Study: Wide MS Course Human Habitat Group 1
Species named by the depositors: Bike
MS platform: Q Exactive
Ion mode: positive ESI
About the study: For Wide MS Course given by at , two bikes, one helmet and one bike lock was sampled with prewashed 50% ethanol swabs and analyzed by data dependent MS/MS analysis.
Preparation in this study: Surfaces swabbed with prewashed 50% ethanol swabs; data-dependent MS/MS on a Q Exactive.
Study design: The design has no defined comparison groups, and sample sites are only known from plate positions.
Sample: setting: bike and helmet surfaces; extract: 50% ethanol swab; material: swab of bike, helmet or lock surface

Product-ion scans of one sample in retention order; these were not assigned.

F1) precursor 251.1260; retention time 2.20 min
{85.0653, 87}
{93.0703, 52}
{95.0496, 75}
{98.9846, 93}
{99.0444, 92}
{105.0702, 55}
{107.0494, 83}
{107.0858, 67}
{109.0651, 95}
{123.0804, 74}
{133.1011, 51}
{135.0806, 54}
{145.1011, 52}
{149.0959, 63}
{175.1115, 89}
{192.1045, 73}
{233.1166, 62}
{251.1253, 1000}

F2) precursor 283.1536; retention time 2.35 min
{93.0704, 190}
{95.0496, 937}
{97.0651, 185}
{99.0444, 616}
{107.0858, 183}
{109.0650, 373}
{111.0807, 206}
{123.0805, 236}
{139.0753, 259}
{153.0908, 411}
{165.0909, 271}
{183.1015, 228}
{205.1221, 241}
{207.1014, 243}
{225.1110, 307}
{247.1326, 285}
{265.1424, 498}
{283.1516, 1000}

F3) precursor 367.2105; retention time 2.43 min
{93.0703, 38}
{95.0495, 64}
{95.0860, 38}
{99.0445, 97}
{107.0858, 41}
{109.0650, 73}
{111.0807, 37}
{123.0806, 48}
{125.0977, 51}
{139.0753, 38}
{153.0931, 40}
{165.0931, 55}
{183.1015, 42}
{236.1390, 54}
{309.1726, 64}
{349.2051, 58}
{351.2169, 68}
{367.2156, 1000}

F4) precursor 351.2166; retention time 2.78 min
{93.0703, 198}
{95.0495, 189}
{99.0444, 386}
{107.0858, 227}
{109.0650, 277}
{123.0805, 262}
{125.0961, 320}
{135.0803, 207}
{149.0960, 247}
{153.0908, 249}
{167.1066, 217}
{183.1015, 221}
{195.1014, 212}
{209.1167, 189}
{236.1389, 324}
{293.1732, 310}
{333.2113, 235}
{351.2201, 1000}

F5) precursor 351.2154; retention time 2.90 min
{85.0653, 122}
{93.0703, 161}
{95.0495, 179}
{95.0859, 139}
{97.0651, 135}
{99.0444, 311}
{107.0494, 141}
{107.0857, 173}
{109.0650, 216}
{111.0806, 133}
{115.0755, 278}
{123.0806, 214}
{125.0961, 173}
{135.0804, 139}
{149.0959, 136}
{293.1714, 241}
{335.2246, 156}
{351.2199, 1000}

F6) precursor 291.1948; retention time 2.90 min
{85.0653, 545}
{93.0703, 560}
{95.0859, 743}
{99.0444, 944}
{107.0858, 783}
{109.0650, 803}
{109.1015, 505}
{119.0857, 704}
{121.1012, 515}
{123.0805, 1000}
{125.0961, 800}
{127.1117, 957}
{133.1029, 580}
{135.0803, 642}
{145.1010, 588}
{149.0960, 715}
{155.1065, 531}
{163.1115, 650}

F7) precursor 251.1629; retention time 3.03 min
{81.0704, 324}
{85.0653, 473}
{93.0703, 341}
{95.0859, 371}
{99.0444, 435}
{105.0702, 363}
{107.0858, 424}
{109.0650, 431}
{119.0856, 315}
{123.0805, 388}
{133.1011, 368}
{135.0803, 299}
{147.1167, 307}
{173.1324, 253}
{175.1115, 411}
{229.0745, 378}
{233.1532, 385}
{251.1658, 1000}

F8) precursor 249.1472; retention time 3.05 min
{85.0653, 298}
{93.0703, 250}
{99.0444, 326}
{105.0702, 250}
{107.0858, 223}
{109.0650, 259}
{123.0804, 258}
{131.0856, 301}
{133.1011, 224}
{145.1011, 371}
{171.1165, 260}
{173.0961, 280}
{175.1115, 255}
{189.1272, 213}
{191.1063, 365}
{231.1377, 288}
{233.1530, 237}
{249.1503, 1000}

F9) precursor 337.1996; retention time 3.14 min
{81.0704, 56}
{85.0653, 57}
{93.0703, 69}
{95.0496, 76}
{95.0860, 73}
{97.0652, 55}
{99.0444, 118}
{107.0858, 76}
{109.0650, 114}
{111.0807, 71}
{123.0805, 71}
{125.0962, 83}
{133.1028, 53}
{135.0803, 79}
{137.0959, 63}
{149.0959, 76}
{153.0908, 63}
{337.1979, 1000}

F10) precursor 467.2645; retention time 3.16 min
{93.0703, 44}
{95.0495, 51}
{95.0859, 44}
{99.0444, 75}
{107.0858, 49}
{109.0650, 65}
{123.0806, 47}
{125.0963, 50}
{137.0596, 56}
{149.0960, 50}
{165.0903, 52}
{251.1249, 82}
{309.1665, 71}
{325.1613, 40}
{351.1770, 64}
{409.2174, 43}
{449.2534, 88}
{467.2629, 1000}

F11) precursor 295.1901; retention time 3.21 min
{93.0703, 735}
{95.0859, 740}
{99.0444, 919}
{101.0600, 776}
{107.0858, 748}
{109.0650, 978}
{111.0807, 1000}
{123.0806, 689}
{125.0961, 948}
{127.0754, 757}
{127.1133, 599}
{135.0803, 660}
{149.0960, 605}
{153.0908, 939}
{167.1064, 856}
{209.1168, 813}
{237.0909, 715}
{277.1841, 650}

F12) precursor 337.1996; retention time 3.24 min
{93.0703, 59}
{95.0495, 62}
{95.0860, 69}
{99.0444, 91}
{101.0601, 103}
{107.0858, 65}
{109.0651, 92}
{111.0806, 50}
{123.0805, 72}
{125.0963, 59}
{133.1011, 49}
{135.0804, 59}
{137.0959, 50}
{149.0959, 49}
{153.0908, 66}
{169.0493, 48}
{319.1941, 45}
{337.1979, 1000}

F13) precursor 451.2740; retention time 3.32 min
{93.0702, 32}
{95.0496, 33}
{95.0859, 35}
{99.0444, 58}
{107.0858, 42}
{109.0651, 46}
{123.0805, 45}
{125.0961, 50}
{135.0803, 31}
{137.0597, 38}
{149.0957, 31}
{165.0907, 33}
{183.1013, 35}
{251.1252, 42}
{335.1856, 44}
{393.2269, 40}
{433.2605, 57}
{451.2708, 1000}

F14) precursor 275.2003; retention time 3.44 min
{81.0704, 261}
{93.0703, 342}
{95.0859, 460}
{105.0703, 262}
{107.0858, 416}
{109.0651, 401}
{109.1014, 269}
{119.0856, 345}
{121.1013, 400}
{123.0805, 292}
{133.1011, 330}
{135.0804, 345}
{145.1010, 258}
{147.1167, 379}
{149.0959, 281}
{159.1168, 272}
{171.1166, 296}
{189.1273, 1000}

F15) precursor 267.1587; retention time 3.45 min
{81.0704, 550}
{85.0653, 576}
{93.0703, 598}
{95.0859, 636}
{97.0652, 538}
{99.0444, 1000}
{101.0600, 630}
{105.0701, 568}
{107.0858, 807}
{109.0650, 550}
{121.1013, 665}
{123.0806, 688}
{181.1222, 596}
{191.1067, 563}
{209.1170, 779}
{233.1533, 646}
{249.1519, 803}
{267.1620, 947}

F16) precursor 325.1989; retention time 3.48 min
{83.0497, 675}
{86.0978, 725}
{91.0547, 678}
{93.0703, 822}
{95.0496, 612}
{95.0859, 816}
{99.0444, 1000}
{107.0858, 801}
{109.0650, 875}
{109.1014, 599}
{111.0806, 640}
{119.0856, 597}
{123.0805, 909}
{125.0962, 817}
{135.0804, 647}
{137.0960, 596}
{149.0961, 646}
{183.1014, 867}

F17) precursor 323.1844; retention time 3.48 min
{81.0704, 326}
{83.0496, 327}
{93.0703, 411}
{95.0495, 387}
{95.0860, 460}
{99.0444, 496}
{107.0858, 404}
{109.0650, 491}
{109.1014, 295}
{111.0807, 349}
{123.0805, 464}
{125.0962, 356}
{135.0804, 586}
{137.0961, 308}
{149.0980, 345}
{153.0911, 329}
{305.1790, 302}
{323.1822, 1000}

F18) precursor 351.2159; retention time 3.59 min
{93.0703, 170}
{95.0495, 122}
{95.0859, 129}
{99.0444, 211}
{101.0600, 231}
{107.0858, 185}
{109.0663, 136}
{123.0805, 161}
{125.0961, 146}
{133.1011, 118}
{149.0980, 159}
{165.0909, 117}
{167.1065, 131}
{183.1016, 212}
{209.1202, 185}
{293.1741, 283}
{333.2050, 211}
{351.2142, 1000}

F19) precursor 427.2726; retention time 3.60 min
{81.0704, 538}
{83.0496, 700}
{93.0704, 650}
{95.0496, 633}
{95.0859, 536}
{99.0444, 1000}
{107.0858, 847}
{109.0651, 873}
{111.0807, 498}
{121.1013, 427}
{123.0442, 617}
{123.0805, 647}
{125.0962, 891}
{127.0754, 493}
{149.0961, 575}
{151.0389, 619}
{153.0909, 444}
{427.2732, 827}

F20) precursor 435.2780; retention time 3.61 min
{93.0702, 33}
{95.0496, 35}
{95.0858, 44}
{99.0443, 46}
{107.0858, 41}
{109.0652, 47}
{109.1014, 59}
{123.0806, 38}
{125.0962, 53}
{155.1064, 39}
{167.0701, 63}
{173.1188, 58}
{181.0493, 51}
{209.0807, 34}
{335.1823, 44}
{377.2345, 56}
{417.2612, 55}
{435.2774, 1000}

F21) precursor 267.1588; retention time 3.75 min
{81.0705, 620}
{85.0653, 426}
{93.0703, 534}
{95.0860, 677}
{99.0444, 557}
{107.0858, 611}
{109.0651, 541}
{111.0807, 481}
{119.0856, 413}
{121.1013, 560}
{123.0806, 525}
{125.0962, 507}
{147.1167, 423}
{149.0959, 466}
{165.1272, 654}
{209.1169, 1000}
{249.1481, 674}
{267.1571, 942}

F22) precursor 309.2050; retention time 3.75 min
{93.0703, 305}
{95.0860, 305}
{99.0444, 718}
{99.0808, 271}
{107.0858, 453}
{109.0650, 391}
{109.1013, 293}
{121.1013, 275}
{123.0805, 400}
{125.0961, 431}
{127.1118, 523}
{145.1011, 254}
{163.1115, 294}
{205.1221, 1000}
{223.1326, 765}
{273.1888, 256}
{291.1942, 677}
{309.2088, 746}

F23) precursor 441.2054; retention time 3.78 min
{81.0704, 63}
{93.0704, 64}
{95.0506, 73}
{95.0859, 83}
{99.0444, 80}
{107.0858, 83}
{109.0651, 80}
{109.1014, 60}
{111.0807, 77}
{119.0858, 63}
{123.0820, 62}
{125.0977, 116}
{153.0910, 66}
{163.1117, 60}
{197.0785, 78}
{211.0941, 85}
{267.1199, 78}
{441.2084, 1000}

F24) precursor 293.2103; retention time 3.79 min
{81.0704, 732}
{93.0703, 744}
{95.0859, 916}
{99.0444, 961}
{99.0808, 658}
{107.0858, 1000}
{109.0651, 604}
{109.1014, 624}
{119.0856, 608}
{123.0805, 683}
{125.0962, 711}
{127.1118, 684}
{133.1012, 612}
{147.1167, 580}
{149.0960, 571}
{151.1116, 778}
{209.1170, 724}
{277.2202, 600}

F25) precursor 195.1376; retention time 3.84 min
{79.0548, 336}
{81.0704, 1000}
{91.0547, 338}
{93.0703, 720}
{95.0859, 474}
{107.0494, 216}
{107.0858, 477}
{109.0650, 237}
{121.1012, 308}
{131.0855, 228}
{133.1011, 497}
{135.1168, 593}
{137.0959, 230}
{149.1325, 359}
{151.1116, 294}
{159.1167, 375}
{177.1273, 258}
{195.1405, 588}

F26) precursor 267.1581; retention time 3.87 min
{81.0704, 144}
{85.0653, 117}
{93.0704, 147}
{95.0860, 167}
{97.0652, 100}
{99.0444, 172}
{107.0858, 172}
{109.0651, 119}
{111.0807, 115}
{119.0858, 113}
{121.1013, 138}
{123.0805, 132}
{125.0962, 115}
{147.1168, 101}
{209.1168, 165}
{231.1378, 109}
{249.1521, 152}
{267.1566, 1000}

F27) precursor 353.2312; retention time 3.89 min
{81.0704, 271}
{93.0703, 276}
{95.0495, 242}
{95.0860, 267}
{99.0455, 329}
{105.0702, 191}
{107.0870, 285}
{109.0650, 278}
{109.1014, 194}
{119.0857, 194}
{123.0820, 274}
{125.0962, 231}
{133.1012, 202}
{135.0805, 194}
{165.0932, 202}
{183.1040, 193}
{209.1169, 202}
{353.2357, 1000}

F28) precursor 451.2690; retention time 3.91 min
{81.0704, 57}
{93.0703, 76}
{95.0496, 60}
{95.0860, 75}
{99.0445, 113}
{107.0858, 93}
{109.0663, 71}
{109.1028, 57}
{123.0806, 86}
{125.0962, 108}
{149.0960, 59}
{165.0906, 98}
{249.1462, 65}
{309.1664, 62}
{393.2246, 57}
{419.2402, 102}
{433.2576, 95}
{451.2681, 1000}

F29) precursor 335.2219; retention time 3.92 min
{81.0704, 328}
{85.0653, 290}
{93.0703, 422}
{95.0859, 375}
{99.0445, 537}
{105.0714, 311}
{107.0858, 505}
{109.0651, 362}
{119.0857, 376}
{121.1014, 294}
{123.0806, 353}
{125.0961, 333}
{133.1011, 331}
{145.1010, 354}
{147.1168, 332}
{149.0961, 278}
{151.1117, 313}
{335.2260, 1000}

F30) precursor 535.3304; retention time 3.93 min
{93.0703, 47}
{95.0496, 55}
{95.0860, 49}
{99.0444, 50}
{107.0858, 69}
{109.0650, 48}
{123.0806, 49}
{125.0962, 84}
{135.0804, 40}
{137.0597, 62}
{149.0960, 46}
{227.1267, 38}
{309.1662, 52}
{335.1824, 40}
{419.2428, 43}
{477.2863, 42}
{517.3193, 49}
{535.3284, 1000}

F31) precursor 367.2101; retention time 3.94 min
{81.0705, 781}
{93.0703, 702}
{95.0495, 688}
{95.0860, 806}
{99.0444, 1000}
{107.0858, 928}
{109.0651, 774}
{109.1015, 581}
{111.0807, 588}
{119.0858, 604}
{121.1012, 561}
{123.0806, 701}
{125.0963, 663}
{133.1012, 530}
{135.0804, 560}
{149.0960, 586}
{151.1116, 539}
{349.2058, 497}

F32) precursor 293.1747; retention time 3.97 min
{81.0704, 536}
{93.0703, 655}
{95.0859, 726}
{99.0444, 846}
{99.0808, 729}
{105.0701, 517}
{107.0858, 814}
{109.0650, 546}
{109.1014, 507}
{119.0856, 583}
{123.0805, 662}
{125.0962, 511}
{127.1118, 505}
{133.1012, 576}
{147.1167, 595}
{149.0960, 562}
{200.1282, 511}
{293.1772, 1000}

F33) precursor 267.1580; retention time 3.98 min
{81.0704, 323}
{85.0654, 299}
{93.0703, 336}
{95.0859, 350}
{99.0445, 480}
{99.0808, 250}
{107.0858, 379}
{109.0287, 289}
{109.0650, 299}
{121.1013, 316}
{123.0804, 297}
{125.0961, 281}
{149.0960, 281}
{191.1063, 252}
{209.1169, 462}
{231.1378, 368}
{249.1520, 522}
{267.1566, 1000}

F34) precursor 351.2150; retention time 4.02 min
{81.0704, 153}
{85.0653, 142}
{93.0703, 178}
{95.0496, 142}
{95.0859, 223}
{99.0445, 172}
{105.0702, 117}
{107.0858, 200}
{109.0650, 146}
{109.1014, 121}
{111.0807, 117}
{119.0857, 139}
{121.1013, 141}
{123.0806, 197}
{125.0962, 147}
{133.1011, 122}
{333.2110, 122}
{351.2143, 1000}

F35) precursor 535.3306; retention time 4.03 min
{81.0704, 45}
{93.0703, 55}
{95.0495, 47}
{95.0859, 57}
{99.0444, 64}
{107.0858, 75}
{109.0652, 50}
{111.0809, 41}
{123.0807, 47}
{125.0962, 83}
{135.0807, 41}
{137.0598, 47}
{149.0963, 47}
{227.1273, 46}
{335.1819, 58}
{401.2180, 50}
{477.2841, 50}
{535.3276, 1000}

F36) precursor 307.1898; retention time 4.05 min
{81.0704, 461}
{93.0703, 564}
{95.0495, 504}
{95.0859, 571}
{99.0444, 580}
{107.0858, 559}
{109.0650, 494}
{109.1015, 371}
{119.0856, 401}
{121.0650, 383}
{123.0820, 527}
{133.1029, 405}
{135.0822, 410}
{149.0980, 418}
{221.1169, 401}
{289.1840, 438}
{291.2000, 667}
{307.1938, 1000}

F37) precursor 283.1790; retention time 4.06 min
{107.0494, 1000}
{108.0527, 87}
{133.0648, 62}
{147.0803, 54}
{189.1272, 112}
{210.1275, 87}
{224.1305, 122}
{266.1775, 198}
{267.1805, 47}

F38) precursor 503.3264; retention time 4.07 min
{81.0705, 69}
{83.0498, 53}
{93.0704, 76}
{95.0496, 72}
{95.0860, 83}
{99.0444, 117}
{107.0858, 114}
{109.0651, 78}
{111.0805, 64}
{119.0857, 61}
{121.1012, 53}
{123.0806, 88}
{125.0961, 116}
{133.1012, 65}
{149.0961, 72}
{163.1118, 54}
{227.1271, 74}
{503.3198, 1000}

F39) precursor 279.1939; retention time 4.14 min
{81.0704, 607}
{91.0547, 384}
{93.0703, 502}
{95.0859, 595}
{105.0702, 485}
{107.0858, 596}
{109.0650, 1000}
{111.0808, 418}
{119.0856, 367}
{121.1012, 397}
{123.0805, 407}
{125.0961, 621}
{127.1119, 356}
{133.1012, 512}
{147.1167, 373}
{151.1117, 396}
{175.1116, 370}
{261.1845, 450}

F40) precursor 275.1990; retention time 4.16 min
{81.0704, 774}
{93.0703, 843}
{95.0860, 888}
{105.0702, 687}
{107.0858, 1000}
{109.1015, 737}
{119.0858, 851}
{121.1013, 769}
{125.0963, 570}
{131.0855, 475}
{133.1011, 743}
{135.1169, 580}
{145.1013, 619}
{147.1166, 768}
{149.0959, 467}
{149.1324, 561}
{159.1168, 530}
{189.1275, 526}

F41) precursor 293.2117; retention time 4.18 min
{81.0704, 518}
{93.0703, 696}
{95.0495, 661}
{95.0859, 660}
{99.0444, 451}
{99.0808, 480}
{107.0858, 731}
{109.1014, 496}
{119.0856, 500}
{121.1012, 423}
{123.0805, 529}
{125.0961, 456}
{127.1118, 606}
{149.0960, 449}
{151.1116, 805}
{165.1273, 430}
{275.2046, 423}
{293.2153, 1000}

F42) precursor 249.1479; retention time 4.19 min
{81.0704, 226}
{93.0703, 275}
{95.0859, 259}
{99.0444, 182}
{105.0702, 207}
{107.0858, 237}
{109.0651, 202}
{109.1014, 190}
{119.0857, 179}
{121.0650, 249}
{123.0807, 196}
{125.0966, 207}
{133.1012, 248}
{137.0596, 212}
{145.1012, 196}
{149.0960, 184}
{233.1534, 239}
{249.1502, 1000}

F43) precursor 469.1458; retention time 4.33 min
{81.0705, 550}
{87.0446, 1000}
{93.0702, 564}
{95.0860, 732}
{97.1016, 471}
{99.0444, 794}
{107.0858, 720}
{109.0652, 552}
{109.1014, 524}
{119.0857, 458}
{121.1014, 417}
{123.0805, 493}
{125.0961, 961}
{133.1011, 521}
{135.0804, 418}
{149.0959, 496}
{227.1269, 427}
{435.2756, 576}

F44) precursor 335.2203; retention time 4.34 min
{81.0704, 66}
{93.0703, 88}
{95.0859, 96}
{99.0444, 74}
{105.0702, 53}
{107.0858, 100}
{109.1015, 71}
{119.0856, 73}
{121.1013, 65}
{123.0804, 66}
{125.0962, 74}
{127.0753, 57}
{133.1011, 70}
{151.1115, 58}
{173.0829, 56}
{238.2160, 102}
{317.2150, 63}
{335.2248, 1000}

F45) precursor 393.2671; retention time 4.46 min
{81.0704, 582}
{93.0703, 667}
{95.0860, 716}
{99.0444, 962}
{107.0858, 884}
{109.0651, 697}
{109.1014, 586}
{119.0857, 580}
{121.1012, 568}
{123.0806, 638}
{125.0961, 1000}
{127.1118, 518}
{133.1012, 507}
{149.0233, 726}
{149.0959, 551}
{205.1222, 710}
{223.1360, 527}
{393.2684, 597}

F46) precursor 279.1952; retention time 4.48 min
{81.0704, 971}
{93.0703, 576}
{95.0495, 517}
{95.0859, 1000}
{99.0444, 816}
{99.0808, 412}
{105.0703, 367}
{107.0858, 575}
{109.0650, 684}
{109.1014, 614}
{119.0857, 434}
{121.1013, 450}
{123.0805, 420}
{125.0963, 375}
{133.1012, 377}
{151.1117, 655}
{163.1116, 375}
{261.1889, 446}

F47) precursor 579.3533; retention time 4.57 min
{81.0703, 168}
{93.0704, 275}
{95.0495, 174}
{95.0860, 231}
{99.0444, 190}
{107.0858, 231}
{109.0651, 190}
{109.1013, 193}
{121.1013, 138}
{123.0806, 219}
{125.0961, 333}
{133.1014, 183}
{135.0803, 137}
{149.0960, 149}
{363.2143, 170}
{437.2535, 143}
{463.2669, 159}
{579.3528, 1000}

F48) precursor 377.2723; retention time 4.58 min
{81.0704, 658}
{93.0703, 669}
{95.0859, 940}
{99.0444, 638}
{99.0808, 514}
{105.0701, 460}
{107.0858, 895}
{109.0650, 558}
{109.1014, 714}
{119.0857, 565}
{121.1012, 647}
{123.0804, 570}
{125.0961, 1000}
{127.1117, 543}
{133.1010, 648}
{145.1029, 472}
{147.1167, 489}
{149.0960, 542}

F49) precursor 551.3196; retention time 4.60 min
{81.0705, 458}
{93.0703, 410}
{95.0495, 368}
{95.0860, 575}
{99.0444, 462}
{107.0858, 556}
{109.0652, 364}
{109.1013, 399}
{119.0858, 375}
{121.1013, 338}
{123.0806, 448}
{125.0961, 724}
{133.1011, 378}
{135.0802, 331}
{149.0959, 388}
{193.1236, 344}
{227.1306, 339}
{551.3157, 1000}

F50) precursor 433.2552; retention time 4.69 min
{81.0704, 96}
{93.0703, 114}
{95.0505, 76}
{95.0859, 121}
{99.0443, 85}
{107.0859, 128}
{109.0650, 79}
{109.1015, 96}
{111.0807, 71}
{119.0871, 87}
{121.1027, 82}
{123.0821, 82}
{125.0961, 131}
{133.1012, 75}
{145.1010, 78}
{147.1169, 67}
{155.0700, 74}
{433.2563, 1000}

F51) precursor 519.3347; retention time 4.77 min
{81.0705, 82}
{83.0498, 55}
{93.0703, 81}
{95.0496, 52}
{95.0860, 107}
{107.0859, 113}
{109.0651, 74}
{109.1015, 95}
{111.0809, 55}
{119.0858, 57}
{121.1013, 63}
{123.0805, 65}
{125.0962, 120}
{133.1012, 68}
{145.1013, 51}
{149.0961, 54}
{461.2888, 52}
{519.3336, 1000}

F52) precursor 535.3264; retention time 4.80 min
{81.0705, 214}
{93.0704, 188}
{95.0496, 166}
{95.0859, 267}
{97.1016, 217}
{99.0445, 151}
{107.0858, 288}
{109.0651, 172}
{109.1015, 214}
{119.0857, 155}
{121.1012, 152}
{123.0807, 164}
{125.0962, 333}
{133.1012, 149}
{149.0961, 151}
{189.1131, 142}
{227.1270, 229}
{535.3261, 1000}

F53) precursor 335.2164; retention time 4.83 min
{81.0704, 193}
{85.0653, 143}
{93.0702, 224}
{95.0859, 243}
{105.0703, 128}
{107.0858, 195}
{109.1014, 177}
{119.0857, 182}
{121.1013, 195}
{123.0804, 142}
{125.0961, 159}
{133.1010, 156}
{147.1167, 150}
{149.0959, 129}
{151.1116, 144}
{273.2206, 178}
{317.2154, 128}
{335.2189, 1000}

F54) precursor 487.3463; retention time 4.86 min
{81.0704, 855}
{93.0703, 1000}
{95.0495, 461}
{95.0860, 986}
{107.0858, 961}
{109.0651, 533}
{109.1014, 922}
{111.0807, 563}
{119.0858, 511}
{121.1013, 612}
{123.0806, 467}
{125.0963, 779}
{133.1011, 598}
{135.0807, 509}
{149.0961, 487}
{287.1639, 468}
{451.3211, 466}
{469.3328, 966}

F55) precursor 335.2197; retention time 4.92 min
{81.0704, 88}
{93.0703, 94}
{95.0859, 119}
{105.0702, 62}
{107.0858, 98}
{109.0663, 53}
{109.1015, 90}
{119.0857, 65}
{121.1012, 71}
{123.0805, 55}
{125.0961, 52}
{133.1010, 80}
{135.1168, 53}
{147.1167, 66}
{151.1118, 64}
{185.1560, 71}
{294.2419, 56}
{335.2189, 1000}

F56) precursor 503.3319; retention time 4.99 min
{81.0704, 781}
{93.0704, 748}
{95.0496, 421}
{95.0859, 925}
{97.1016, 473}
{105.0701, 440}
{107.0858, 1000}
{109.0651, 448}
{109.1015, 748}
{111.0807, 485}
{119.0857, 600}
{121.1015, 619}
{123.0807, 467}
{125.0963, 972}
{133.1011, 552}
{145.1013, 441}
{149.0961, 566}
{163.1115, 410}

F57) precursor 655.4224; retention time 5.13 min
{81.0704, 667}
{93.0703, 638}
{95.0860, 962}
{97.1016, 501}
{107.0858, 1000}
{109.0650, 485}
{109.1027, 794}
{119.0856, 592}
{121.1013, 682}
{123.0807, 511}
{125.0962, 981}
{133.1012, 649}
{135.0805, 484}
{137.1324, 465}
{149.0961, 534}
{189.1145, 515}
{227.1310, 681}
{259.1695, 470}

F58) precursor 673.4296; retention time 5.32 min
{81.0713, 756}
{89.0612, 760}
{93.0703, 548}
{95.0870, 888}
{97.1027, 424}
{105.0715, 432}
{107.0871, 1000}
{109.1015, 663}
{119.0872, 437}
{121.1030, 518}
{125.0978, 755}
{133.0860, 540}
{133.1030, 499}
{137.1324, 446}
{147.1170, 410}
{149.0982, 422}
{151.1139, 396}
{467.3160, 528}

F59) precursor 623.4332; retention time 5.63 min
{81.0704, 810}
{93.0703, 749}
{95.0860, 1000}
{105.0703, 436}
{107.0858, 889}
{109.1014, 891}
{119.0857, 452}
{121.1012, 557}
{123.0808, 431}
{125.0963, 597}
{133.1014, 486}
{135.1166, 543}
{137.1325, 652}
{147.1168, 537}
{151.1121, 435}
{159.1167, 467}
{163.0753, 425}
{435.3257, 625}

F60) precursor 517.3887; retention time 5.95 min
{81.0710, 98}
{83.0865, 73}
{85.0771, 147}
{89.0611, 289}
{95.0868, 63}
{109.1021, 138}
{125.0975, 91}
{133.0875, 85}
{151.0988, 63}
{245.1403, 63}
{347.3222, 166}
{391.3488, 215}
{392.3761, 1000}
{393.3827, 257}
{436.4069, 166}
{437.4065, 161}
{447.3537, 91}
{517.3843, 64}

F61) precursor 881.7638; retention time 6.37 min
{81.0709, 83}
{83.0863, 60}
{87.0450, 54}
{95.0866, 200}
{97.1018, 51}
{99.0819, 56}
{107.0868, 50}
{109.1021, 43}
{115.0766, 48}
{117.0924, 202}
{175.1345, 54}
{577.5284, 56}
{578.5327, 75}
{599.5073, 136}
{608.9246, 49}
{611.7578, 45}
{626.5258, 49}
{881.7537, 1000}

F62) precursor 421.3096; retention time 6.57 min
{89.0607, 10}
{180.9894, 25}
{309.1849, 54}
{310.1928, 13}
{365.2039, 8}
{365.2468, 168}
{366.2505, 55}
{421.3093, 1000}

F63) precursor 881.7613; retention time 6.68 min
{81.0708, 66}
{85.1022, 37}
{87.0454, 52}
{89.0607, 36}
{95.0868, 152}
{97.1021, 62}
{109.1022, 54}
{115.0763, 101}
{117.0922, 134}
{133.0871, 38}
{175.1354, 52}
{387.8969, 32}
{577.5229, 53}
{599.5097, 111}
{600.5164, 48}
{625.5185, 84}
{659.6627, 35}
{881.7546, 1000}

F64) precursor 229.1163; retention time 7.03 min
{106.0403, 227}
{107.0617, 130}
{110.0718, 148}
{122.0717, 179}
{147.0681, 678}
{147.0802, 178}
{148.0752, 117}
{148.0885, 259}
{149.0720, 138}
{149.0839, 204}
{161.0819, 135}
{163.0995, 133}
{187.0978, 406}
{188.0941, 335}
{188.1080, 1000}
{189.1142, 308}
{202.1117, 119}
{229.1193, 556}

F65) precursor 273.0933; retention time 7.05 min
{85.0769, 28}
{95.0865, 31}
{97.0659, 39}
{97.0770, 34}
{111.0814, 26}
{124.0877, 46}
{136.0881, 36}
{146.9988, 54}
{148.0883, 35}
{150.1046, 138}
{151.0997, 29}
{163.0999, 40}
{165.0101, 134}
{167.0081, 52}
{174.0109, 142}
{203.1456, 39}
{230.1423, 37}
{273.0941, 1000}

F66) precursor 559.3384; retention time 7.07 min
{127.0225, 64}
{128.9244, 58}
{204.9573, 78}
{222.9645, 828}
{223.9701, 61}
{279.0269, 1000}
{280.0295, 143}
{281.0274, 61}
{335.0909, 119}

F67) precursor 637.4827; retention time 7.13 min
{85.0772, 70}
{177.1305, 179}
{233.1902, 700}
{234.1951, 87}
{273.1882, 79}
{293.1580, 177}
{295.1733, 223}
{349.2211, 170}
{350.2238, 65}
{377.2127, 99}
{395.2254, 67}
{405.3017, 66}
{433.2813, 171}
{451.2885, 78}
{563.4168, 211}
{564.4245, 212}
{619.4709, 1000}
{620.4751, 527}

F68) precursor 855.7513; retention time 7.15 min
{85.1024, 34}
{87.0454, 60}
{95.0786, 37}
{95.0869, 151}
{115.0765, 76}
{117.0924, 206}
{123.1177, 35}
{133.0871, 40}
{175.1343, 59}
{599.5122, 156}
{674.8667, 46}
{855.7420, 1000}

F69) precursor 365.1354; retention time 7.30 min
{102.1295, 35}
{257.2048, 33}
{275.2831, 41}
{297.3323, 35}
{307.0839, 36}
{365.1352, 1000}

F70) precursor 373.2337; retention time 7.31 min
{90.9771, 794}
{165.8213, 53}
{182.7758, 54}
{311.8330, 57}
{327.2268, 1000}
{328.2353, 267}

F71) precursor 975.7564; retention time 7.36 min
{81.0711, 63}
{85.9776, 46}
{95.0865, 75}
{219.8264, 49}
{309.2807, 57}
{603.5410, 84}
{625.5186, 144}
{626.5301, 64}
{655.3541, 57}
{883.2933, 71}
{907.7701, 1000}
{908.7819, 598}

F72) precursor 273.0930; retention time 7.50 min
{88.0769, 17}
{109.0769, 19}
{110.0724, 29}
{111.0811, 17}
{136.0879, 31}
{146.9990, 18}
{148.0884, 35}
{149.0831, 25}
{150.1044, 87}
{165.0108, 71}
{167.0078, 25}
{174.0104, 30}
{176.0084, 26}
{188.0947, 27}
{201.1652, 20}
{203.1456, 20}
{230.1422, 17}
{273.0938, 1000}

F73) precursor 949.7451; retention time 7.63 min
{95.0869, 110}
{97.1025, 42}
{577.5263, 79}
{625.5203, 61}
{881.7562, 1000}
{882.7571, 652}
{883.7784, 106}

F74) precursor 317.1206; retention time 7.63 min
{79.9308, 18}
{80.9485, 162}
{82.9462, 81}
{90.9780, 88}
{91.9241, 25}
{97.0653, 25}
{103.0182, 17}
{105.0352, 20}
{109.0770, 22}
{110.0723, 26}
{149.0608, 26}
{150.0643, 31}
{216.1258, 22}
{232.9689, 23}
{243.1010, 19}
{317.1202, 1000}
